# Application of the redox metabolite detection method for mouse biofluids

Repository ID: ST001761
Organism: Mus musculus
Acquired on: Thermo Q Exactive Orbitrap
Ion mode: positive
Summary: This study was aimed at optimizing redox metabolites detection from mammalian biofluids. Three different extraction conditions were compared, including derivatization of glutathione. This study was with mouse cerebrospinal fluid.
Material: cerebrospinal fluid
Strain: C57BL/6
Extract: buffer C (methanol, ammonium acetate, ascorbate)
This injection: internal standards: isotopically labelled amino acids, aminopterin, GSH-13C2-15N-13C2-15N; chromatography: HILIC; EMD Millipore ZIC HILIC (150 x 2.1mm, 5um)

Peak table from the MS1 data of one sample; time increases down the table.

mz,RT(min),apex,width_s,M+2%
125.038,7.20,2.4e4,20,-
658.509,7.20,2.4e4,21,-
376.059,7.20,2.2e4,12,-
189.073,7.22,4.2e4,17,-
270.217,7.22,3.6e4,83,-
168.138,7.22,3.1e4,152,-
138.091,7.22,3.1e4,125,-
170.117,7.22,2.9e4,24,-
329.159,7.22,2.8e4,24,-
477.397,7.22,2.7e4,23,-
448.991,7.22,2.7e4,24,-
144.175,7.22,2.6e4,65,-
109.101,7.22,2.4e4,56,-
275.164,7.22,2.1e4,11,-
153.102,7.22,2.0e4,12,-
415.211,7.25,8.9e4,179,-
285.058,7.25,8.0e4,26,-
308.133,7.25,7.1e4,26,-
493.349,7.25,4.9e4,42,-
521.381,7.25,4.5e4,47,-
300.201,7.25,2.8e4,53,-
709.490,7.25,2.1e4,15,-
240.109,7.27,7.9e4,36,-
245.065,7.27,7.5e4,27,-
229.199,7.27,2.7e4,27,-
319.284,7.27,2.3e4,17,-
143.040,7.30,3.5e4,81,-
194.102,7.30,2.4e4,15,-
153.127,7.30,2.3e4,12,-
850.782,7.30,2.1e4,23,-
220.118,7.32,7.7e4,9,-
204.123,7.32,6.7e4,14,-
142.086,7.32,2.8e4,14,-
183.101,7.32,2.8e4,9,-
118.065,7.32,2.4e4,26,-
165.087,7.35,1.1e5,8,-
114.066,7.35,9.5e4,14,-
183.149,7.35,8.0e4,14,-
155.118,7.35,5.7e4,20,-
466.017,7.35,3.9e4,26,-
122.089,7.35,3.6e4,14,-
144.102,7.35,3.1e4,35,-
137.046,7.35,3.0e4,15,-
166.086,7.35,3.0e4,20,-
241.117,7.35,2.8e4,17,-
139.075,7.35,2.6e4,36,-
200.201,7.35,2.5e4,23,-
192.159,7.35,2.3e4,6,-
240.180,7.35,2.3e4,18,-
186.196,7.35,2.3e4,9,-
425.364,7.35,2.1e4,11,-
272.258,7.35,1.9e4,15,-
166.072,7.37,6.6e4,24,-
143.118,7.37,3.1e4,89,-
333.299,7.37,3.1e4,110,-
141.139,7.37,3.0e4,14,-
332.999,7.37,2.9e4,190,-
242.124,7.37,2.9e4,11,-
150.128,7.37,2.9e4,17,-
100.039,7.37,2.8e4,18,-
305.303,7.37,2.8e4,47,-
322.258,7.37,2.4e4,24,-
141.066,7.37,2.3e4,12,-
177.112,7.37,2.2e4,26,-
220.133,7.37,2.1e4,18,-
165.113,7.37,2.0e4,12,-
150.998,7.40,6.8e4,17,-
247.092,7.40,5.6e4,18,-
82.014,7.40,4.0e4,66,-
127.087,7.40,2.7e4,23,-
234.149,7.40,2.7e4,41,-
267.982,7.40,2.4e4,12,-
140.126,7.40,2.3e4,24,-
122.080,7.42,3.8e4,11,-
122.096,7.42,2.8e4,32,-
162.040,7.45,9.4e4,21,-
191.038,7.45,6.3e4,18,-
121.087,7.45,3.9e4,17,-
175.058,7.47,3.0e4,11,-
234.982,7.47,3.0e4,21,-
232.031,7.47,2.6e4,17,-
404.235,7.47,2.4e4,11,-
139.018,7.50,6.5e4,68,-
119.049,7.50,6.1e4,17,-
119.034,7.50,5.9e4,23,-
450.023,7.50,5.0e4,18,-
125.107,7.50,4.4e4,114,-
449.293,7.50,3.0e4,24,-
280.162,7.50,2.8e4,29,-
876.797,7.50,2.8e4,17,-
444.404,7.50,2.6e4,14,-
417.376,7.50,2.5e4,11,-
193.008,7.50,2.5e4,44,-
127.076,7.52,7.7e4,18,-
278.247,7.52,3.1e4,78,-
147.044,7.55,8.2e4,21,-
156.074,7.55,7.8e4,14,-
236.072,7.55,4.0e4,18,-
211.105,7.55,3.9e4,9,-
173.081,7.55,3.8e4,17,-
